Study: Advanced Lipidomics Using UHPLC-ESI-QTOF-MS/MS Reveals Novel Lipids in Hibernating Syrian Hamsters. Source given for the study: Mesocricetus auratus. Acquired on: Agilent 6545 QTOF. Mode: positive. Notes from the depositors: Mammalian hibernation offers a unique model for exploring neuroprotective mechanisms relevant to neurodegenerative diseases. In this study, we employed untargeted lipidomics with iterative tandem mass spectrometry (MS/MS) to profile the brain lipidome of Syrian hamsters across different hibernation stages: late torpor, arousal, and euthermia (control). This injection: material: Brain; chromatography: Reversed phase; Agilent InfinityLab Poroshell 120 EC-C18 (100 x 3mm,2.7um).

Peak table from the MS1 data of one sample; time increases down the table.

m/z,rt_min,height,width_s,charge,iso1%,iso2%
666.362,2.15,4.7e2,8,-,-,-
664.415,2.15,4.5e2,5,-,-,-
505.384,2.16,6.7e2,26,-,-,-
198.184,2.16,4.5e2,2,-,-,-
678.434,2.17,8.2e2,5,-,-,-
441.334,2.17,5.2e2,4,-,-,-
489.367,2.17,5.2e2,13,-,-,-
531.415,2.17,1.5e3,3,1,33,-
332.329,2.18,9.4e2,8,-,-,-
103.131,2.18,4.5e2,15,-,-,-
100.112,2.19,4.7e2,2,-,-,-
400.352,2.19,1.2e3,4,1,37,-
413.252,2.19,4.5e2,3,-,-,-
482.324,2.20,5.2e2,3,-,-,-
558.422,2.20,4.5e2,17,-,-,-
449.324,2.21,2.1e3,4,1,33,-
391.270,2.21,1.5e3,4,1,31,-
670.293,2.21,8.8e2,5,-,-,-
692.275,2.21,6.9e2,3,-,-,-
318.299,2.21,5.2e2,3,-,-,-
648.311,2.21,2.1e3,5,1,33,-
724.487,2.21,1.4e3,4,1,50,-
457.363,2.21,9.2e2,4,-,-,-
640.345,2.22,9.5e2,5,-,-,-
369.737,2.22,4.6e2,3,-,-,-
688.416,2.22,1.5e3,4,1,45,-
537.366,2.22,9.5e2,4,1,37,-
624.351,2.22,7.2e2,8,-,-,-
522.319,2.23,7.3e2,5,-,-,-
458.361,2.23,4.7e2,7,-,-,-
520.338,2.24,7.4e2,5,-,-,-
384.296,2.24,5.1e2,40,-,-,-
126.111,2.24,4.8e2,28,-,-,-
524.298,2.25,1.4e3,5,1,37,-
581.374,2.25,4.7e2,4,-,-,-
538.313,2.26,2.0e3,4,1,26,-
638.367,2.26,5.9e2,6,-,-,-
484.324,2.26,4.7e2,3,-,-,-
138.128,2.26,4.6e2,21,-,-,-
313.273,2.27,7.2e2,5,-,-,-
